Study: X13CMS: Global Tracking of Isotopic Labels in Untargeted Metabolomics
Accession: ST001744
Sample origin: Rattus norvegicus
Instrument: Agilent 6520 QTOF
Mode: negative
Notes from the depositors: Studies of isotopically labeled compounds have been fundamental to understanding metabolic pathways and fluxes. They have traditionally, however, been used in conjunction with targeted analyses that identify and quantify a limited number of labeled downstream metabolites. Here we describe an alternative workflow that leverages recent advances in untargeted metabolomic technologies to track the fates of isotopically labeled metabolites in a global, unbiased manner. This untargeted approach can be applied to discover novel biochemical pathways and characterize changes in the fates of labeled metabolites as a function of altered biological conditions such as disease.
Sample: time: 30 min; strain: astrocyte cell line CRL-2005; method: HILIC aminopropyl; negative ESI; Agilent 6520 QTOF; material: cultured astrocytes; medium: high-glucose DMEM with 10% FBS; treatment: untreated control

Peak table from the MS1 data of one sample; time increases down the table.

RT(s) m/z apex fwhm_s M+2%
645 298.141 2.5e3 8 -
646 451.135 3.3e3 47 -
647 225.066 8.6e3 99 -
648 211.069 3.6e3 52 -
649 213.065 3.7e3 78 -
650 297.114 6.1e3 22 -
650 331.117 2.7e3 7 -
650 318.108 2.6e3 31 -
651 600.184 2.9e3 37 -
651 315.130 2.8e3 16 -
651 289.101 2.5e3 11 -
653 388.162 9.1e3 62 -
653 376.133 4.3e3 49 -
654 131.074 6.7e3 19 -
656 375.120 6.4e3 60 -
656 168.017 2.7e3 54 -
656 235.174 2.5e3 12 -
657 391.163 5.8e3 64 -
658 353.135 4.5e3 56 -
658 151.046 3.3e3 88 -
658 656.225 3.3e3 35 -
658 194.063 3.2e3 62 -
658 487.181 2.6e3 34 -
658 331.111 2.4e3 6 -
661 655.222 6.9e3 39 -
661 445.128 5.3e3 46 -
661 288.094 3.1e3 8 -
662 201.123 8.2e3 80 -
662 315.128 3.0e3 12 -
663 311.110 2.6e3 6 -
664 304.150 3.0e3 10 -
664 284.084 2.9e3 6 -
664 167.020 2.7e3 19 -
665 438.167 2.4e3 37 -
666 582.201 5.8e3 58 -
666 377.051 2.7e3 41 -
667 384.147 8.9e3 71 -
668 415.150 1.2e4 61 -
668 368.158 4.6e3 66 -
668 142.065 2.6e3 54 -
668 686.217 2.5e3 40 -
670 235.173 2.4e3 11 -
670 461.152 4.4e3 61 -
670 446.144 4.3e3 71 -
671 786.290 4.2e3 39 -
671 431.161 2.9e3 46 -
671 159.089 2.9e3 27 -
672 414.139 8.6e3 87 -
672 515.185 6.5e3 49 -
672 274.064 4.8e3 91 -
672 236.082 4.8e3 37 -
673 284.086 4.7e3 20 -
673 587.174 4.5e3 27 -
673 300.084 4.0e3 26 -
673 385.150 3.3e3 71 -
673 247.072 2.4e3 7 -
674 205.087 7.9e3 59 -
674 362.112 3.2e3 42 -
674 304.154 2.7e3 8 -
675 560.219 9.1e3 45 -
675 361.104 9.1e3 34 -
675 152.002 8.5e3 72 -
675 95.981 2.7e3 112 -
676 339.120 9.4e3 29 -
676 311.110 2.8e3 10 -
678 321.159 3.5e3 7 -
678 691.288 2.8e3 40 -
679 306.063 3.6e3 37 -
679 211.065 3.0e3 8 -
680 370.124 3.5e3 20 -
680 340.120 2.9e3 28 -
681 235.173 2.7e3 5 -
681 157.122 2.6e3 127 -
682 514.155 3.5e3 33 -
682 447.146 2.5e3 42 -
683 288.086 6.0e3 23 -
683 321.119 5.8e3 20 -
683 252.108 2.6e3 33 -
683 244.088 2.6e3 9 -
683 243.176 2.5e3 73 -
683 443.164 2.4e3 47 -
684 321.115 6.4e3 17 -
684 713.270 3.1e3 42 -
684 266.101 2.9e3 33 -
685 208.070 4.2e3 214 -
686 343.149 3.6e3 104 -
686 235.177 2.4e3 12 -
686 357.134 6.2e3 55 -
686 358.124 2.6e3 32 -
687 387.128 5.0e3 63 -
687 300.085 3.4e3 23 -
687 91.032 2.4e3 23 -
688 373.139 2.4e3 9 -
689 288.082 7.2e3 20 -
689 311.109 3.7e3 4 -
690 242.174 1.2e4 91 -
690 514.278 2.9e3 102 -
690 370.126 2.6e3 22 -
691 364.132 3.8e3 26 -
691 157.006 3.6e3 22 -
691 261.043 2.6e3 7 -
692 465.218 8.4e3 42 -
692 172.957 4.3e3 131 -
693 281.246 5.1e3 291 -
693 442.164 4.7e3 54 -
693 509.182 3.6e3 41 -
693 618.264 2.4e3 26 -
694 345.125 3.6e3 49 -
695 311.113 3.5e3 9 -
696 76.970 1.0e4 160 -
696 487.191 3.9e3 45 -
696 227.200 3.3e3 262 -
696 466.220 2.6e3 38 -
697 317.137 4.5e3 76 -
697 156.064 3.2e3 141 -
699 301.093 9.0e3 77 -
699 236.079 3.1e3 4 -
701 318.121 3.0e3 34 -
702 359.120 2.7e3 19 -
703 124.992 1.1e4 110 -
703 157.001 3.6e3 22 -
703 286.100 3.3e3 218 -
703 73.030 2.5e3 100 -
704 261.128 6.9e3 54 -
705 269.123 5.3e3 58 -
705 332.106 2.6e3 49 -
706 244.098 2.4e3 17 -
707 297.126 7.1e3 6 -
707 99.007 2.9e3 156 -
708 152.042 3.1e3 69 -
708 392.109 2.7e3 20 -
709 377.086 2.4e3 7 -
710 271.086 7.1e3 258 -
710 311.120 3.8e3 15 -
710 315.134 2.4e3 8 -
711 274.058 3.7e3 43 -
711 147.051 2.6e3 8 -
712 299.080 6.6e3 8 -
712 206.001 2.9e3 50 -
713 341.099 2.4e3 22 -
716 131.066 1.0e4 181 -
716 190.019 4.4e3 67 -
718 211.064 3.4e3 57 -
721 237.017 2.5e3 5 -
721 341.104 2.5e3 7 -
724 347.075 5.6e3 50 -
724 372.138 2.9e3 30 -
726 359.114 3.8e3 34 -
728 157.000 3.3e3 97 -
728 174.032 2.6e3 52 -
729 44.999 2.9e3 167 -
731 242.057 2.5e3 10 -
731 345.096 3.1e3 10 -
735 156.002 4.4e3 246 -
737 260.982 3.1e3 7 -
737 356.135 2.4e3 22 -
738 103.040 7.9e3 145 -
739 420.132 2.6e3 11 -
739 275.054 2.5e3 63 -
741 298.123 2.6e3 8 -
742 359.109 3.3e3 12 -
747 420.125 2.4e3 8 -
749 68.996 3.1e3 178 -
749 219.049 3.0e3 6 -
754 248.050 3.9e3 13 -
754 298.119 3.2e3 20 -
755 359.111 3.3e3 18 -
757 125.020 2.8e3 67 -
759 211.063 2.9e3 78 -
759 344.120 2.7e3 19 -
760 389.132 4.4e3 9 -
762 311.135 2.7e3 14 -
766 219.042 3.9e3 18 -
766 371.053 2.6e3 90 -
767 102.056 6.9e3 119 -
771 258.981 9.4e3 62 96
771 248.046 4.4e3 14 -
772 241.081 8.3e3 114 -
772 341.105 2.6e3 116 -
773 298.114 3.4e3 17 -
775 359.102 2.7e3 11 -
775 184.019 2.4e3 78 -
777 808.226 3.2e3 114 -
784 134.894 3.6e3 122 -
784 87.010 2.7e3 157 -
784 359.102 2.6e3 8 -
787 190.019 2.8e3 64 -
788 415.020 3.9e3 125 -
794 291.207 2.5e3 40 -
795 225.063 3.3e3 26 -
796 806.228 3.2e3 114 -
797 544.091 4.3e3 121 -
800 546.089 4.5e3 123 -
802 413.023 4.1e3 123 -
803 357.062 1.1e4 120 -
803 194.988 2.6e3 194 -
804 219.038 5.0e3 37 -
805 167.052 6.0e3 8 -
805 214.031 2.8e3 38 -
807 378.089 2.6e3 73 -
811 281.086 2.4e3 60 -
814 52.981 3.1e3 121 -
814 117.065 2.8e3 16 -
815 225.994 4.0e3 114 -
816 487.167 3.0e3 122 -
819 690.312 7.8e3 101 -
819 617.202 6.4e3 119 -
819 692.309 3.8e3 89 -
819 281.084 2.7e3 26 -
820 223.996 6.2e3 117 -
820 559.244 5.7e3 109 -
820 486.134 5.3e3 121 -
820 561.241 2.5e3 111 -
821 488.135 4.1e3 119 -
821 881.336 3.4e3 101 -
822 691.314 2.6e3 104 -
824 167.048 7.5e3 27 -
824 619.201 5.6e3 109 -
824 294.116 3.6e3 57 -
824 225.061 3.2e3 9 -
825 428.173 2.3e3 22 -
826 879.339 4.2e3 111 -
827 230.040 2.8e3 38 -
827 169.038 2.7e3 78 -
830 230.039 3.0e3 8 -
831 228.042 7.8e3 35 -
831 115.054 3.6e3 43 -
832 110.898 2.5e3 97 -
833 420.112 5.1e3 83 -
833 372.146 3.5e3 48 -
833 419.113 2.6e3 95 -
833 627.205 2.5e3 33 -
834 379.080 6.6e3 84 -
834 494.142 2.8e3 25 -
835 388.125 2.8e3 60 -
836 436.181 7.6e3 29 -
837 438.179 5.6e3 29 -
837 225.064 2.4e3 19 -
837 496.137 3.2e3 24 -
837 378.088 2.8e3 29 -
837 303.051 2.5e3 29 -
839 836.536 4.1e3 15 -
839 108.901 3.1e3 83 -
840 597.299 1.0e4 15 -
840 219.037 6.7e3 46 -
840 599.313 4.5e3 17 -
840 203.074 2.6e3 7 -
840 619.274 2.5e3 12 -
841 834.521 5.3e3 12 -
841 810.521 4.4e3 9 -
841 132.066 3.7e3 79 -
841 309.110 3.4e3 45 -
841 209.005 2.8e3 35 -
842 333.091 8.9e3 145 -
842 391.121 6.2e3 68 -
842 267.072 5.4e3 32 -
842 604.323 4.6e3 12 -
842 788.535 4.3e3 9 -
842 207.008 4.0e3 37 -
842 363.074 3.4e3 23 -
842 787.523 3.1e3 7 -
842 812.535 3.0e3 12 -
842 330.079 2.7e3 69 -
842 837.539 2.4e3 17 -
843 263.053 8.3e3 74 -
843 98.967 7.2e3 119 -
843 365.069 4.9e3 28 -
843 251.057 4.8e3 27 36
843 571.283 2.9e3 16 -
843 304.060 2.9e3 59 -
843 201.122 2.8e3 38 -
843 275.099 2.7e3 15 -
843 198.088 2.4e3 29 -
844 760.507 5.4e3 8 -
844 283.951 5.4e3 8 -
844 281.954 4.5e3 8 -
844 214.028 4.1e3 34 -
844 273.127 2.7e3 8 -
844 758.491 2.6e3 8 -
844 274.052 2.6e3 92 -
845 484.279 6.2e3 13 37
845 288.066 4.4e3 78 -
845 341.910 4.3e3 8 -
845 245.978 3.7e3 11 -
845 339.913 3.1e3 6 -
845 188.091 2.7e3 39 -
846 130.957 1.0e4 81 -
846 305.934 3.4e3 11 -
846 303.936 3.1e3 9 -
846 457.826 3.0e3 8 -
846 250.036 2.9e3 12 -
847 575.740 3.6e3 10 -
847 573.743 3.0e3 8 -
847 637.693 2.7e3 8 -
847 577.737 2.4e3 8 -
848 220.051 1.1e4 148 -
848 869.523 5.7e3 12 -
848 633.698 5.4e3 11 -
848 291.208 5.3e3 53 -
848 222.049 4.7e3 151 -
848 635.695 4.2e3 10 -
848 515.784 4.0e3 10 -
848 631.700 3.9e3 12 -
848 517.781 3.8e3 8 -
848 99.005 3.3e3 16 -
848 863.534 3.2e3 5 -
848 751.612 2.6e3 11 -
848 144.065 2.4e3 36 -
849 867.527 6.4e3 11 -
849 865.530 5.3e3 12 -
849 871.527 4.2e3 9 -
849 132.953 4.2e3 78 -
849 873.524 2.6e3 15 -
849 875.525 2.5e3 15 -
851 210.928 5.2e3 10 -
852 208.932 7.8e3 11 -
852 74.961 2.7e3 24 -
853 826.398 2.7e3 8 -
854 319.238 4.4e3 47 -
854 532.606 3.4e3 13 -
854 202.015 2.5e3 12 -
856 156.877 2.6e3 21 -
857 786.512 6.7e3 27 -
857 782.511 4.2e3 18 -
857 530.610 2.8e3 16 -
858 503.630 4.8e3 17 -
858 497.674 3.0e3 19 -
859 785.484 5.1e3 17 -
859 624.538 4.2e3 19 -
859 450.662 3.2e3 17 -
859 802.408 2.5e3 13 -
859 1073.334 2.4e3 13 -
859 789.968 2.4e3 12 -
860 72.944 4.0e3 31 -
860 499.666 2.8e3 15 -
860 142.973 2.6e3 13 -
860 140.976 2.4e3 15 -
860 1133.773 2.3e3 15 -
861 788.486 5.4e3 16 -
861 475.182 4.9e3 9 -
861 682.495 4.4e3 15 -
861 732.473 3.4e3 19 -
861 87.973 3.3e3 13 -
861 533.606 2.8e3 16 -
861 1131.300 2.5e3 14 100
862 789.464 1.2e4 16 -
862 622.540 1.1e4 18 -
862 674.512 5.6e3 16 -
862 274.791 4.4e3 22 -
862 531.609 3.8e3 17 -
862 885.429 3.2e3 15 -
862 791.945 2.8e3 15 -
862 783.516 2.7e3 15 -
862 964.337 2.6e3 15 -
862 786.984 2.5e3 12 -
862 793.937 2.5e3 12 -
862 790.953 2.5e3 16 -
863 382.719 1.1e4 20 -
863 647.527 1.1e4 16 -
863 498.635 1.1e4 17 -
863 591.564 1.1e4 17 -
863 448.665 9.1e3 20 -
863 617.548 7.2e3 17 -
863 784.508 6.2e3 18 -
863 651.520 6.0e3 17 -
863 214.836 5.0e3 22 -
863 508.621 4.6e3 19 -
863 501.638 4.2e3 15 -
863 649.612 4.2e3 11 -
863 167.989 3.5e3 8 -
863 787.983 2.7e3 14 -
863 70.947 2.7e3 17 -
863 704.004 2.7e3 12 -
863 961.864 2.4e3 10 -
863 1070.359 2.4e3 14 -
863 863.483 2.3e3 6 -
864 791.458 1.1e4 17 -
864 787.472 9.3e3 16 -
864 650.521 8.8e3 18 -
864 592.562 8.3e3 17 33
864 181.965 8.3e3 23 -
864 707.483 7.9e3 16 -
864 556.594 7.8e3 19 -
864 588.569 7.7e3 15 -
864 706.483 7.0e3 14 -
864 646.529 6.9e3 16 -
864 566.580 6.0e3 20 -
864 587.570 4.4e3 17 -
864 390.708 4.3e3 20 -
864 589.661 3.6e3 10 -
864 881.421 3.4e3 12 -
864 645.536 3.4e3 15 -
864 332.749 3.3e3 22 -
864 125.003 3.0e3 12 -
864 299.878 2.9e3 13 -
864 239.923 2.9e3 16 -
864 792.941 2.7e3 16 -
864 1074.329 2.7e3 13 -
864 651.614 2.6e3 10 -
864 531.709 2.6e3 10 -
